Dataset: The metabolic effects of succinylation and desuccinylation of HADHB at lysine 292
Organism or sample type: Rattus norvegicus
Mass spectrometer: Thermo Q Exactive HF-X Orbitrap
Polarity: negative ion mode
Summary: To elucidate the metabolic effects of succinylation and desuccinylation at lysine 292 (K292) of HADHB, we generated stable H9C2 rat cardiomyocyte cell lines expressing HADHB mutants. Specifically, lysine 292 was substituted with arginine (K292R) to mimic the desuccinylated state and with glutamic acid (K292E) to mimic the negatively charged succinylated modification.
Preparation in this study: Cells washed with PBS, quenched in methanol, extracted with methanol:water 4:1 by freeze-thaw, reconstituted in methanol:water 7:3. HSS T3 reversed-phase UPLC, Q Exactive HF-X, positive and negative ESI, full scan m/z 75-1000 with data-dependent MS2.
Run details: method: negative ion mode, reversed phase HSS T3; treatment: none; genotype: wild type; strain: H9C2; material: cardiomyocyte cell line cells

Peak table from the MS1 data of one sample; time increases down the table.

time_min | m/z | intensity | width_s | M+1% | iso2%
7.78 | 188.0935 | 1.3e6 | 6 | - | -
7.78 | 143.0350 | 1.2e6 | 8 | - | -
7.78 | 210.0775 | 1.2e6 | 5 | - | -
7.78 | 144.0558 | 1.2e6 | 5 | - | -
7.78 | 211.0730 | 1.2e6 | 5 | - | -
7.78 | 237.0897 | 1.1e6 | 5 | - | -
7.78 | 89.0135 | 1.1e6 | 6 | - | -
7.78 | 155.0350 | 1.1e6 | 5 | - | -
7.78 | 148.0507 | 1.1e6 | 19 | - | -
7.78 | 252.1004 | 1.1e6 | 5 | - | -
7.78 | 196.0618 | 1.0e6 | 5 | - | -
7.78 | 173.0825 | 9.1e5 | 6 | - | -
7.78 | 105.0446 | 8.8e5 | 6 | - | -
7.78 | 136.0505 | 8.7e5 | 17 | - | -
7.78 | 169.0514 | 8.6e5 | 5 | - | -
7.78 | 161.0824 | 8.5e5 | 6 | - | -
7.78 | 146.0350 | 7.9e5 | 4 | - | -
7.78 | 173.0461 | 7.8e5 | 6 | - | -
7.78 | 182.0458 | 7.6e5 | 5 | - | -
7.78 | 159.0301 | 7.5e5 | 9 | - | -
7.78 | 199.0727 | 7.3e5 | 6 | - | -
7.78 | 148.0617 | 7.2e5 | 24 | - | -
7.78 | 175.0613 | 7.1e5 | 5 | - | -
7.78 | 233.1537 | 7.0e5 | 11 | - | -
7.78 | 170.0465 | 6.7e5 | 5 | - | -
7.78 | 134.0590 | 6.2e5 | 6 | - | -
7.78 | 146.0469 | 6.0e5 | 5 | - | -
7.78 | 123.0554 | 5.9e5 | 5 | - | -
7.78 | 120.0192 | 5.9e5 | 8 | - | -
7.79 | 212.0935 | 9.6e5 | 5 | - | -
7.79 | 200.0934 | 9.5e5 | 5 | - | -
7.79 | 185.0824 | 9.5e5 | 7 | - | -
7.79 | 227.1045 | 8.1e5 | 6 | - | -
7.79 | 183.0665 | 8.0e5 | 5 | - | -
7.79 | 142.0403 | 7.6e5 | 5 | - | -
7.79 | 146.0713 | 7.6e5 | 6 | - | -
7.79 | 132.0189 | 6.2e5 | 6 | - | -
7.79 | 313.2752 | 5.8e5 | 5 | - | -
7.79 | 266.1155 | 5.8e5 | 5 | - | -
7.79 | 264.0998 | 5.6e5 | 5 | - | -
7.79 | 156.0555 | 5.3e5 | 5 | - | -
7.79 | 202.0725 | 5.3e5 | 5 | - | -
7.79 | 95.0240 | 5.3e5 | 6 | - | -
7.81 | 365.3413 | 2.3e6 | 7 | 21 | -
7.81 | 368.3166 | 1.6e6 | 5 | - | -
7.81 | 322.2744 | 1.1e6 | 4 | - | -
7.81 | 381.3362 | 7.1e5 | 5 | - | -
7.81 | 76.3111 | 6.7e5 | 5 | - | -
7.81 | 302.2195 | 6.6e5 | 10 | - | -
7.81 | 382.2410 | 5.9e5 | 12 | - | -
7.82 | 373.0439 | 2.1e6 | 12 | - | -
7.82 | 340.2851 | 1.8e6 | 6 | - | -
7.82 | 93.0082 | 1.3e6 | 7 | - | -
7.82 | 313.2371 | 1.3e6 | 11 | - | -
7.82 | 108.0193 | 1.2e6 | 6 | - | -
7.82 | 114.0551 | 1.2e6 | 13 | - | -
7.82 | 106.0312 | 1.2e6 | 8 | - | -
7.82 | 134.0463 | 1.0e6 | 6 | - | -
7.82 | 118.0499 | 9.8e5 | 8 | - | -
7.82 | 171.1017 | 8.6e5 | 5 | - | -
7.82 | 149.0460 | 8.0e5 | 7 | - | -
7.82 | 242.1748 | 6.7e5 | 5 | - | -
7.82 | 97.0034 | 6.6e5 | 6 | - | -
7.82 | 105.0183 | 5.8e5 | 13 | - | -
7.82 | 99.0189 | 5.4e5 | 5 | - | -
7.82 | 187.0614 | 5.3e5 | 7 | - | -
7.82 | 96.0081 | 5.2e5 | 7 | - | -
7.83 | 293.2477 | 6.0e6 | 8 | 22 | -
7.83 | 84.0082 | 5.6e6 | 2 | - | -
7.83 | 121.0285 | 1.7e6 | 6 | - | -
7.83 | 129.0546 | 1.5e6 | 11 | - | -
7.83 | 135.0299 | 1.4e6 | 8 | - | -
7.83 | 101.0232 | 1.2e6 | 8 | - | -
7.83 | 115.0389 | 9.8e5 | 6 | - | -
7.83 | 88.0393 | 9.5e5 | 6 | - | -
7.83 | 94.0036 | 7.5e5 | 7 | - | -
7.83 | 111.0187 | 7.4e5 | 14 | - | -
7.83 | 250.1441 | 6.6e5 | 11 | - | -
7.83 | 129.0184 | 6.3e5 | 7 | - | -
7.83 | 99.0077 | 5.3e5 | 10 | - | -
7.84 | 411.1494 | 2.0e6 | 3 | - | -
7.84 | 407.2484 | 1.1e6 | 5 | - | -
7.84 | 183.0038 | 8.9e5 | 13 | - | -
7.86 | 354.2665 | 1.6e6 | 4 | - | -
7.87 | 572.4808 | 8.6e5 | 11 | - | -
7.87 | 475.3653 | 7.4e5 | 19 | - | -
7.87 | 583.0388 | 6.2e5 | 26 | - | -
7.88 | 390.2679 | 5.9e6 | 14 | - | -
7.88 | 323.2580 | 2.4e6 | 5 | - | -
7.88 | 269.2114 | 2.1e6 | 18 | - | -
7.88 | 309.2433 | 1.8e6 | 5 | - | -
7.88 | 279.2689 | 8.9e5 | 5 | - | -
7.88 | 329.2679 | 8.0e5 | 6 | - | -
7.88 | 388.2519 | 6.7e5 | 5 | - | -
7.88 | 354.2465 | 6.6e5 | 9 | - | -
7.88 | 406.2441 | 6.5e5 | 8 | - | -
7.88 | 721.5028 | 5.3e5 | 6 | - | -
7.88 | 593.3060 | 5.2e5 | 11 | - | -
7.89 | 128.0338 | 6.4e6 | 3 | - | -
7.89 | 315.2530 | 4.6e6 | 5 | 22 | -
7.89 | 157.0512 | 4.4e6 | 5 | - | -
7.89 | 186.0773 | 4.1e6 | 8 | - | -
7.89 | 172.0618 | 3.9e6 | 6 | - | -
7.89 | 119.0338 | 3.4e6 | 3 | - | -
7.89 | 90.0086 | 3.4e6 | 3 | - | -
7.89 | 132.0555 | 3.2e6 | 4 | - | -
7.89 | 121.0506 | 3.0e6 | 3 | - | -
7.89 | 152.0009 | 2.9e6 | 12 | - | -
7.89 | 337.3113 | 2.9e6 | 6 | 37 | -
7.89 | 213.0890 | 2.3e6 | 5 | - | -
7.89 | 355.1577 | 2.3e6 | 5 | - | -
7.89 | 163.0614 | 2.1e6 | 3 | - | -
7.89 | 122.0346 | 2.0e6 | 5 | - | -
7.89 | 166.0172 | 1.8e6 | 11 | - | -
7.89 | 472.3455 | 1.3e6 | 29 | - | -
7.89 | 764.5192 | 1.1e6 | 13 | - | -
7.89 | 200.0932 | 1.0e6 | 13 | - | -
7.89 | 349.2405 | 9.9e5 | 6 | - | -
7.89 | 174.0774 | 8.2e5 | 13 | - | -
7.89 | 518.3868 | 7.9e5 | 20 | - | -
7.89 | 394.3300 | 6.7e5 | 3 | - | -
7.89 | 701.5279 | 5.9e5 | 6 | - | -
7.89 | 768.5518 | 5.4e5 | 11 | - | -
7.91 | 269.2491 | 3.6e6 | 5 | 22 | -
7.91 | 446.3308 | 2.9e6 | 15 | 26 | -
7.91 | 291.2104 | 2.4e6 | 5 | - | -
7.91 | 736.5260 | 9.0e5 | 8 | - | -
7.91 | 293.2074 | 8.4e5 | 4 | - | -
7.91 | 602.4791 | 6.5e5 | 14 | - | -
7.91 | 798.5302 | 5.7e5 | 7 | - | -
7.91 | 345.2464 | 5.6e5 | 8 | - | -
7.91 | 767.5464 | 5.5e5 | 7 | - | -
7.91 | 112.9361 | 5.5e5 | 8 | - | -
7.91 | 546.4187 | 5.4e5 | 18 | - | -
7.91 | 189.0774 | 5.2e5 | 11 | - | -
7.92 | 611.5257 | 3.5e6 | 5 | 40 | -
7.92 | 337.2753 | 2.4e6 | 7 | - | -
7.92 | 474.3605 | 2.2e6 | 33 | - | -
7.92 | 373.2955 | 1.5e6 | 5 | - | -
7.92 | 327.2884 | 1.3e6 | 5 | - | -
7.92 | 416.2838 | 5.8e5 | 24 | - | -
7.92 | 794.5000 | 5.3e5 | 6 | - | -
7.93 | 363.2217 | 1.5e6 | 8 | - | -
7.93 | 392.2661 | 1.2e6 | 5 | - | -
7.93 | 393.2588 | 1.0e6 | 5 | - | -
7.93 | 354.3017 | 8.5e5 | 5 | - | -
7.93 | 435.2496 | 6.9e5 | 8 | - | -
7.93 | 463.2816 | 5.5e5 | 11 | - | -
7.95 | 166.0396 | 1.1e6 | 8 | - | -
7.95 | 160.0615 | 6.9e5 | 12 | - | -
7.96 | 319.2644 | 5.0e6 | 4 | - | -
7.96 | 355.2834 | 3.3e6 | 5 | 26 | 20
7.96 | 637.5392 | 1.8e6 | 5 | - | -
7.96 | 721.1281 | 1.8e6 | 6 | 52 | 80
7.96 | 371.0645 | 1.5e6 | 4 | - | -
7.96 | 413.2833 | 1.2e6 | 5 | - | -
7.96 | 700.5217 | 9.3e5 | 6 | - | -
7.96 | 431.1505 | 8.5e5 | 12 | - | -
7.96 | 225.0248 | 8.5e5 | 12 | - | -
7.96 | 719.4786 | 8.2e5 | 8 | - | -
7.96 | 283.1109 | 8.1e5 | 10 | - | -
7.96 | 167.0367 | 6.9e5 | 9 | - | -
7.96 | 796.5233 | 5.9e5 | 11 | - | -
7.96 | 298.0474 | 5.9e5 | 12 | - | -
7.97 | 317.2245 | 6.0e6 | 5 | 35 | 29
7.97 | 119.0339 | 5.6e6 | 3 | - | -
7.97 | 134.8935 | 3.6e6 | 17 | - | -
7.97 | 341.2700 | 1.7e6 | 8 | - | -
7.97 | 381.1724 | 1.3e6 | 4 | - | -
7.97 | 324.2364 | 7.2e5 | 5 | - | -
7.97 | 595.5308 | 6.8e5 | 5 | - | -
7.97 | 194.9876 | 5.6e5 | 11 | - | -
7.97 | 99.9245 | 5.4e5 | 6 | - | -
7.98 | 327.2533 | 3.8e6 | 5 | 26 | -
7.98 | 136.8908 | 1.3e6 | 12 | - | -
7.98 | 135.8936 | 5.3e5 | 21 | - | -
8.00 | 388.2520 | 6.2e5 | 15 | - | -
8.00 | 185.0824 | 6.1e5 | 7 | - | -
8.00 | 188.0936 | 5.5e5 | 5 | - | -
8.01 | 149.0086 | 2.6e6 | 11 | - | -
8.01 | 795.1623 | 1.8e6 | 5 | - | -
8.01 | 351.1848 | 1.6e6 | 5 | - | -
8.01 | 793.1695 | 1.4e6 | 7 | - | -
8.01 | 332.2677 | 9.8e5 | 3 | - | -
8.01 | 399.3108 | 6.5e5 | 7 | - | -
8.01 | 525.0517 | 5.8e5 | 12 | - | -
8.02 | 286.2202 | 4.9e6 | 5 | 17 | -
8.02 | 119.0338 | 4.5e6 | 3 | - | -
8.02 | 84.0079 | 4.2e6 | 3 | - | -
8.02 | 89.0233 | 3.7e6 | 11 | - | -
8.02 | 240.0599 | 1.9e6 | 12 | - | -
8.02 | 134.0348 | 1.8e6 | 9 | - | -
8.02 | 386.2720 | 1.6e6 | 5 | - | -
8.02 | 255.2561 | 1.3e6 | 8 | - | -
8.02 | 135.0299 | 1.2e6 | 9 | - | -
8.02 | 91.0291 | 1.2e6 | 5 | - | -
8.02 | 116.0241 | 9.1e5 | 7 | - | -
8.02 | 147.0290 | 7.3e5 | 5 | - | -
8.05 | 639.5570 | 3.4e6 | 5 | 48 | -
8.05 | 118.0398 | 2.0e6 | 5 | - | -
8.05 | 205.0726 | 1.0e6 | 8 | - | -
8.05 | 183.0040 | 6.2e5 | 12 | - | -
8.06 | 613.5414 | 4.7e6 | 5 | 51 | 13
8.06 | 379.1984 | 5.5e5 | 9 | - | -
8.07 | 255.2646 | 1.4e6 | 11 | - | -
8.07 | 353.2686 | 1.2e6 | 5 | - | -
8.09 | 87.0076 | 1.4e6 | 12 | - | -
8.09 | 301.2377 | 5.6e5 | 8 | - | -
8.10 | 841.5046 | 8.4e5 | 36 | - | -
8.10 | 475.3001 | 8.3e5 | 5 | - | -
8.10 | 340.2026 | 7.8e5 | 12 | - | -
8.11 | 340.2857 | 5.2e5 | 9 | - | -
8.13 | 157.0510 | 1.3e6 | 3 | - | -
8.13 | 484.2745 | 7.0e5 | 21 | - | -
8.13 | 544.4493 | 6.5e5 | 5 | 44 | -
8.13 | 400.2511 | 5.4e5 | 6 | - | -
8.14 | 420.2238 | 7.1e5 | 9 | - | -
8.14 | 462.2983 | 7.0e5 | 16 | - | -
8.14 | 843.5138 | 6.8e5 | 7 | - | -
8.15 | 511.4721 | 4.7e6 | 11 | 34 | -
8.15 | 819.5140 | 3.6e6 | 18 | - | -
8.15 | 771.5113 | 2.8e6 | 8 | - | -
8.15 | 797.5279 | 1.3e6 | 18 | - | -
8.15 | 817.5027 | 1.0e6 | 18 | 54 | -
8.15 | 777.5637 | 8.7e5 | 20 | - | -
8.15 | 883.5303 | 6.1e5 | 12 | - | -
8.16 | 771.5221 | 2.3e6 | 12 | - | -
8.16 | 685.5007 | 7.0e5 | 5 | 58 | -
8.16 | 867.5127 | 5.4e5 | 19 | - | -
8.16 | 753.2422 | 5.2e5 | 5 | - | -
8.18 | 774.5451 | 4.1e6 | 15 | - | -
8.18 | 378.2229 | 6.5e5 | 9 | - | -
8.18 | 679.5006 | 5.5e5 | 7 | - | -
8.18 | 136.8617 | 5.4e5 | 28 | - | -
8.19 | 323.2579 | 3.2e6 | 5 | 22 | -
8.19 | 798.5303 | 5.9e5 | 16 | - | -
8.19 | 762.5131 | 5.8e5 | 5 | - | -
8.20 | 613.5424 | 1.2e6 | 4 | - | -
8.20 | 421.3680 | 1.1e6 | 6 | 30 | -
8.22 | 480.3103 | 2.7e6 | 16 | 26 | -
8.22 | 760.5301 | 7.8e5 | 15 | - | -
8.22 | 740.5225 | 5.2e5 | 14 | 56 | -
8.23 | 145.0505 | 4.6e6 | 3 | - | -
8.23 | 639.5569 | 3.1e6 | 5 | 37 | -
8.23 | 172.0618 | 1.5e6 | 5 | - | -
8.23 | 157.0512 | 1.4e6 | 2 | - | -
8.23 | 726.5438 | 1.2e6 | 16 | 47 | -
8.23 | 133.0507 | 8.8e5 | 8 | - | -
8.23 | 716.5242 | 6.6e5 | 21 | 51 | -
8.24 | 464.3131 | 6.8e6 | 21 | 24 | 5
8.24 | 351.2882 | 3.1e6 | 5 | 27 | -
8.24 | 627.5575 | 2.3e6 | 5 | 36 | 10
8.24 | 776.5540 | 2.1e6 | 19 | - | -
8.24 | 766.5428 | 2.1e6 | 12 | 41 | -
8.24 | 700.5278 | 2.0e6 | 17 | - | -
8.24 | 307.2993 | 1.8e6 | 4 | - | -
8.24 | 790.5366 | 1.2e6 | 17 | - | -
8.24 | 752.5574 | 1.2e6 | 16 | - | -
8.24 | 721.5029 | 1.1e6 | 16 | - | -
8.24 | 742.5393 | 1.1e6 | 15 | - | -
8.24 | 325.2737 | 7.4e5 | 5 | - | -
8.24 | 698.5148 | 6.5e5 | 25 | - | -
8.24 | 765.5300 | 5.6e5 | 16 | - | -
8.25 | 746.5080 | 6.3e6 | 18 | - | -
8.25 | 750.5426 | 6.2e6 | 17 | - | -
8.25 | 736.5289 | 1.1e6 | 16 | - | -
8.25 | 372.2756 | 9.3e5 | 10 | 32 | -
8.25 | 551.5060 | 6.0e5 | 5 | 40 | -
8.25 | 762.5375 | 5.8e5 | 4 | - | -
8.25 | 674.5085 | 5.3e5 | 12 | - | -
8.25 | 791.5511 | 5.1e5 | 21 | - | -
8.27 | 703.2173 | 2.0e6 | 4 | - | -
8.27 | 705.2219 | 8.9e5 | 4 | - | -
8.27 | 704.2302 | 7.8e5 | 2 | - | -
8.27 | 792.5568 | 5.4e5 | 22 | - | -
8.28 | 92.0240 | 1.1e6 | 2 | - | -
8.28 | 768.5541 | 6.2e5 | 16 | - | -
8.29 | 427.2984 | 5.4e6 | 5 | 25 | 9
8.29 | 333.2787 | 2.4e6 | 5 | 27 | -
8.29 | 771.5118 | 1.9e6 | 16 | - | -
8.29 | 384.2578 | 9.5e5 | 8 | - | -
8.29 | 297.2641 | 5.6e5 | 3 | - | -
8.31 | 679.5100 | 1.1e6 | 18 | - | -
8.31 | 600.5139 | 7.1e5 | 15 | 51 | -
8.32 | 338.2513 | 2.0e6 | 5 | 27 | -
8.33 | 425.2014 | 1.1e6 | 5 | 37 | -
8.33 | 147.0838 | 6.1e5 | 5 | - | -
8.35 | 307.2646 | 5.2e6 | 6 | 25 | -
8.35 | 509.4570 | 6.5e5 | 13 | 44 | -
8.35 | 681.5101 | 5.3e5 | 18 | - | -
8.36 | 359.2959 | 6.8e5 | 5 | 29 | -
8.37 | 84.0078 | 1.6e6 | 2 | - | -
8.38 | 130.0400 | 6.6e6 | 3 | - | -
8.38 | 119.0337 | 5.7e6 | 3 | - | -
8.38 | 157.0512 | 5.4e6 | 3 | - | -
8.38 | 133.0507 | 5.1e6 | 3 | 4 | -
8.38 | 172.0618 | 5.1e6 | 3 | - | -
8.38 | 92.0242 | 4.2e6 | 3 | - | -
8.38 | 118.0397 | 4.0e6 | 3 | - | -
8.38 | 90.0085 | 3.9e6 | 3 | - | -
8.38 | 186.0772 | 3.8e6 | 3 | - | -
8.38 | 120.0557 | 3.5e6 | 4 | 8 | -
8.38 | 116.0241 | 3.1e6 | 3 | - | -
8.38 | 132.0554 | 3.1e6 | 4 | - | -
8.38 | 147.0666 | 3.0e6 | 3 | - | -
8.38 | 171.0667 | 2.8e6 | 4 | 12 | -
8.38 | 213.0887 | 2.6e6 | 3 | - | -
8.38 | 159.0667 | 2.5e6 | 4 | - | -
8.38 | 134.0348 | 2.3e6 | 3 | - | -
8.38 | 91.0292 | 2.2e6 | 3 | - | -
8.38 | 205.0727 | 2.2e6 | 9 | - | -
8.38 | 198.0783 | 2.1e6 | 4 | - | -
8.38 | 124.0505 | 2.1e6 | 7 | - | -
8.38 | 117.0186 | 2.1e6 | 19 | - | -
8.38 | 109.0395 | 2.0e6 | 3 | - | -
8.38 | 225.0885 | 1.9e6 | 3 | - | -
8.38 | 121.0506 | 1.8e6 | 9 | - | -
8.38 | 93.0082 | 1.8e6 | 4 | - | -
8.38 | 158.0462 | 1.7e6 | 3 | - | -
8.38 | 184.0622 | 1.7e6 | 3 | - | -
8.38 | 104.0245 | 1.6e6 | 4 | - | -
8.38 | 107.0243 | 1.5e6 | 3 | - | -
8.38 | 122.0348 | 1.5e6 | 3 | - | -
8.38 | 108.0193 | 1.4e6 | 3 | - | -
8.38 | 211.0730 | 1.4e6 | 4 | - | -
8.38 | 252.1002 | 1.3e6 | 3 | - | -
8.38 | 135.0298 | 1.2e6 | 3 | - | -
8.38 | 155.0351 | 1.2e6 | 3 | - | -
8.38 | 143.0350 | 1.2e6 | 3 | - | -
8.38 | 169.0513 | 1.1e6 | 7 | - | -
8.38 | 210.0773 | 1.1e6 | 3 | - | -
8.38 | 196.0618 | 1.0e6 | 5 | - | -
8.38 | 188.0936 | 1.0e6 | 5 | - | -
8.38 | 173.0460 | 1.0e6 | 3 | - | -
8.38 | 148.0510 | 9.9e5 | 3 | - | -
8.38 | 146.0713 | 9.0e5 | 3 | - | -
8.38 | 120.0192 | 8.2e5 | 5 | - | -
8.38 | 170.0457 | 8.0e5 | 4 | - | -
8.38 | 199.0727 | 8.0e5 | 4 | - | -
8.38 | 89.0135 | 7.9e5 | 4 | - | -
8.38 | 183.0665 | 7.8e5 | 4 | - | -
8.38 | 112.0505 | 7.5e5 | 3 | - | -
8.38 | 239.1048 | 7.5e5 | 11 | - | -
8.38 | 175.0613 | 7.3e5 | 4 | - | -
8.38 | 160.0618 | 7.1e5 | 10 | - | -
8.38 | 114.0550 | 7.0e5 | 4 | - | -
8.38 | 132.0192 | 6.9e5 | 3 | - | -
8.38 | 146.0351 | 6.7e5 | 5 | - | -
8.38 | 148.0615 | 6.6e5 | 5 | - | -
8.38 | 82.0288 | 6.4e5 | 4 | - | -
8.38 | 95.0239 | 6.4e5 | 8 | - | -
8.38 | 227.1047 | 6.3e5 | 9 | - | -
8.38 | 174.0772 | 6.2e5 | 6 | - | -
8.38 | 118.0499 | 6.0e5 | 5 | - | -
8.38 | 171.1013 | 5.9e5 | 5 | - | -
8.38 | 164.0454 | 5.7e5 | 11 | - | -
8.38 | 99.0189 | 5.6e5 | 8 | - | -
8.38 | 142.0400 | 5.4e5 | 4 | - | -
8.41 | 92.0207 | 5.6e5 | 5 | - | -
8.42 | 314.0776 | 6.8e6 | 4 | - | -
8.42 | 297.0469 | 4.1e6 | 5 | 31 | 18
8.42 | 149.0087 | 3.9e6 | 5 | - | -
8.42 | 315.0741 | 3.8e6 | 4 | 24 | -
8.42 | 93.0001 | 2.9e6 | 5 | - | -
8.42 | 645.1328 | 1.7e6 | 5 | - | -
8.42 | 647.1244 | 1.6e6 | 3 | - | -
8.42 | 166.0395 | 1.6e6 | 4 | - | -
8.42 | 167.0369 | 1.5e6 | 4 | - | -
8.42 | 646.1275 | 1.1e6 | 4 | - | -
8.42 | 225.0616 | 8.5e5 | 5 | - | -
8.42 | 396.3124 | 7.2e5 | 8 | - | -
8.44 | 373.0435 | 2.5e6 | 15 | 28 | -
8.44 | 321.2798 | 1.6e6 | 5 | 30 | -
8.44 | 350.3044 | 1.0e6 | 5 | - | -
8.44 | 570.4680 | 1.0e6 | 7 | - | -
8.45 | 489.3171 | 1.2e6 | 5 | 37 | -
8.46 | 771.5223 | 1.8e6 | 8 | - | -
8.46 | 252.0999 | 1.2e6 | 5 | - | -
8.46 | 134.0714 | 5.8e5 | 5 | - | -
8.47 | 490.2784 | 1.5e6 | 29 | 23 | -
8.47 | 341.2696 | 1.2e6 | 7 | - | -
8.47 | 351.2883 | 1.0e6 | 5 | - | -
8.47 | 599.0718 | 6.6e5 | 26 | - | -
8.47 | 307.2990 | 6.4e5 | 4 | - | -
8.49 | 427.2982 | 3.9e6 | 8 | 32 | 9
8.49 | 396.3452 | 8.1e5 | 5 | - | -
8.49 | 137.0233 | 5.8e5 | 10 | - | -
8.50 | 89.0234 | 5.6e6 | 12 | - | -
8.50 | 627.5574 | 2.4e6 | 5 | - | -
8.50 | 283.1105 | 5.9e5 | 22 | - | -
8.53 | 382.2975 | 1.3e6 | 5 | 21 | -
8.53 | 398.3089 | 8.2e5 | 19 | - | -
8.54 | 489.2772 | 5.4e6 | 29 | - | -
8.54 | 84.0080 | 2.9e6 | 5 | - | -
8.54 | 92.0105 | 2.4e6 | 5 | - | -
8.54 | 421.3683 | 7.8e5 | 8 | 33 | -
8.54 | 368.2622 | 6.8e5 | 28 | - | -
8.54 | 447.0630 | 6.3e5 | 25 | - | -
8.54 | 225.0072 | 6.0e5 | 20 | - | -
8.54 | 105.0182 | 5.9e5 | 11 | - | -
